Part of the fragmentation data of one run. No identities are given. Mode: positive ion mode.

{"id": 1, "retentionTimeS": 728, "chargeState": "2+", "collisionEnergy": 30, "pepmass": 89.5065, "peak_mz": [113.9636,87.0041,131.9741,98.5119,72.9375,96.0092,108.9582,154.9901,115.9639,77.9990,75.4964,97.0095,55.9350,74.9979,87.5055,89.5067,133.9748,88.0044,86.5057,110.0200,112.9669,116.9720,71.9406], "intensity": [1.000,0.923,0.671,0.264,0.248,0.197,0.153,0.147,0.086,0.068,0.062,0.056,0.053,0.043,0.042,0.040,0.037,0.034,0.034,0.029,0.029,0.028,0.020]}

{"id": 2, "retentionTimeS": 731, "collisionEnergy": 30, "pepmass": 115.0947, "peak_mz": [68.0234,97.4254,51.4646,58.0011,82.6075,83.1900,102.7460,54.9835], "intensity": [1.000,0.598,0.187,0.185,0.174,0.173,0.167,0.167]}

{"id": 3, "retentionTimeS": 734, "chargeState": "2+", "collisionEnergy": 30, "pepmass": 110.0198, "peak_mz": [97.4218,97.4289,173.2325,90.2856,53.0712,80.8648], "intensity": [1.000,0.674,0.286,0.224,0.222,0.216]}

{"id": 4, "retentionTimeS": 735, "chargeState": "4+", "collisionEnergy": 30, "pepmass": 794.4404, "peak_mz": [302.0789,237.0760,385.0921,302.5806,429.1183,221.1388,794.4402,621.1608,577.1344,281.1019,473.1452,790.1876,325.1283,789.9336,398.0990,665.1876,790.4358,789.6826,280.0656,386.0958,303.0829,219.0645,243.1512,283.1747,359.0763,622.1618,265.1648,517.1706,430.1221,578.1371,341.0665,369.1553,251.6647,238.0787,950.5309,950.7382], "intensity": [1.000,0.533,0.453,0.380,0.374,0.266,0.259,0.230,0.214,0.204,0.164,0.159,0.157,0.136,0.118,0.116,0.115,0.114,0.112,0.100,0.097,0.091,0.089,0.082,0.078,0.077,0.076,0.073,0.071,0.071,0.071,0.069,0.059,0.058,0.056,0.056]}

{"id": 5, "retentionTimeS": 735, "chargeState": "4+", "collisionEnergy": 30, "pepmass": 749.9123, "peak_mz": [302.0787,206.0575,237.0759,302.5803,385.0918,221.1385,429.1184,281.1021,577.1337,206.5591,621.1600,325.1288,243.1517,265.1645,746.1611,473.1437,280.0654,398.0984,303.0812,665.1891,386.0959,207.0639,749.9148,283.1750,994.5379,745.6582,745.9062,229.6517,369.1527,219.0651,399.1057,238.0791,622.1597,430.1209,578.1407,517.1708], "intensity": [1.000,0.837,0.481,0.379,0.356,0.234,0.225,0.206,0.185,0.170,0.158,0.127,0.103,0.101,0.097,0.096,0.096,0.093,0.084,0.081,0.070,0.069,0.068,0.068,0.066,0.066,0.064,0.060,0.060,0.059,0.059,0.056,0.054,0.053,0.051,0.047]}

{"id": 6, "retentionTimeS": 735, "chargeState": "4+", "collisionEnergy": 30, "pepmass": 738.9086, "peak_mz": [302.0786,206.0575,237.0759,302.5805,385.0918,429.1183,221.1385,206.5591,281.1020,577.1349,621.1601,325.1282,473.1442,398.0993,303.0812,280.0659,734.9059,243.1517,369.1542,386.0953,207.0632,238.0794,265.1656,735.1519,622.1649,665.1879,251.6648,219.0648,430.1221,979.5334,341.0652,283.1746,398.6010,578.1385,229.6521,709.2165], "intensity": [1.000,0.817,0.422,0.377,0.333,0.225,0.224,0.221,0.170,0.157,0.136,0.120,0.115,0.091,0.084,0.076,0.069,0.068,0.066,0.064,0.063,0.062,0.061,0.061,0.060,0.060,0.056,0.054,0.053,0.053,0.052,0.048,0.045,0.045,0.043,0.040]}

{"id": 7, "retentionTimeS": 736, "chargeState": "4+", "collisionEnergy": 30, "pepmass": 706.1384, "peak_mz": [302.0786,206.0575,302.5805,237.0758,385.0917,221.1386,429.1180,206.5592,281.1019,577.1343,621.1609,199.1250,280.0657,935.5096,325.1286,398.0997,303.0818,871.4954,701.8845,194.0529,665.1856,935.1797,243.1518,473.1439,207.0641,935.8400,283.1754,871.1572,386.0951,706.1366,251.6646,369.1546,649.3691,265.1640,622.1625,936.1702], "intensity": [1.000,0.755,0.349,0.309,0.277,0.196,0.191,0.179,0.148,0.147,0.129,0.124,0.102,0.100,0.091,0.086,0.083,0.079,0.078,0.077,0.075,0.074,0.073,0.069,0.066,0.066,0.061,0.061,0.060,0.057,0.056,0.054,0.053,0.050,0.048,0.047]}

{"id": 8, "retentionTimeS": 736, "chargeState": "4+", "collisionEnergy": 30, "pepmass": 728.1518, "peak_mz": [302.0786,206.0574,237.0759,385.0916,302.5803,221.1385,429.1184,281.1018,206.5592,577.1338,621.1603,280.0653,398.0999,325.1281,473.1442,243.1515,265.1645,665.1923,207.0637,303.0816,369.1537,386.0959,399.1073,965.1914,578.1369,964.8531,283.1751,219.0653,723.9022,964.5270,430.1228,411.1101,251.6651,238.0797,671.3824,517.1701], "intensity": [1.000,0.827,0.460,0.344,0.338,0.222,0.208,0.184,0.183,0.167,0.153,0.121,0.111,0.108,0.094,0.085,0.073,0.068,0.068,0.068,0.067,0.065,0.061,0.060,0.058,0.058,0.056,0.056,0.054,0.053,0.051,0.051,0.047,0.047,0.046,0.045]}

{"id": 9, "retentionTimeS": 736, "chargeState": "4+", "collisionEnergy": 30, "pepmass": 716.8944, "peak_mz": [302.0786,206.0575,237.0759,302.5804,385.0921,221.1388,206.5592,429.1182,281.1019,577.1345,398.1002,199.1253,621.1601,325.1283,280.0648,303.0819,399.1055,473.1450,369.1551,950.1829,386.0948,207.0639,665.1871,265.1646,243.1514,238.0795,398.5998,219.0652,283.1751,430.1210,411.1098,950.5178,198.0888,578.1358,713.1307,712.8962], "intensity": [1.000,0.784,0.401,0.347,0.291,0.211,0.210,0.197,0.171,0.129,0.125,0.108,0.103,0.100,0.099,0.095,0.081,0.081,0.076,0.065,0.063,0.060,0.059,0.055,0.054,0.052,0.051,0.049,0.047,0.046,0.044,0.043,0.039,0.038,0.038,0.037]}

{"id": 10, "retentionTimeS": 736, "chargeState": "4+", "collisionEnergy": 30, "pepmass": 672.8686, "peak_mz": [302.0786,206.0574,193.0495,302.5802,237.0757,385.0918,221.1385,206.5590,429.1181,280.0651,577.1339,281.1016,398.0997,199.1249,621.1613,303.0822,325.1281,194.0528,473.1450,243.1520,891.4803,827.4713,229.6506,207.0633,665.1895,386.0952,184.5458,265.1642,251.6649,616.3505,399.1036,283.1744,369.1523,411.1071,219.0650,668.8649], "intensity": [1.000,0.648,0.588,0.377,0.220,0.198,0.173,0.148,0.127,0.111,0.109,0.108,0.090,0.089,0.084,0.072,0.070,0.068,0.062,0.057,0.049,0.048,0.045,0.045,0.045,0.044,0.044,0.044,0.043,0.043,0.042,0.042,0.041,0.040,0.038,0.036]}

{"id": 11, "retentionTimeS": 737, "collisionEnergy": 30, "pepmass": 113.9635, "peak_mz": [97.4258,78.6445,98.2668,93.8593], "intensity": [1.000,0.189,0.172,0.166]}

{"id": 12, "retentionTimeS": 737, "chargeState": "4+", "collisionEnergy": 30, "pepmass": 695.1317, "peak_mz": [302.0788,206.0576,193.0496,302.5803,237.0760,385.0918,221.1385,281.1019,206.5592,429.1184,398.0998,325.1287,199.1254,577.1349,280.0651,473.1440,194.0529,303.0820,369.1546,621.1616,207.0641,243.1513,399.1081,386.0962,324.0904,665.1863,219.0651,280.5671,283.1742,430.1221,265.1654,690.8740,341.0668,398.6013,920.8397,578.1387], "intensity": [1.000,0.806,0.744,0.378,0.343,0.283,0.204,0.176,0.173,0.172,0.138,0.128,0.123,0.118,0.103,0.083,0.079,0.075,0.066,0.065,0.063,0.060,0.059,0.059,0.056,0.054,0.054,0.052,0.049,0.049,0.047,0.044,0.043,0.042,0.041,0.040]}

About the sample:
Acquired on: Thermo Scientific Q Exactive Plus
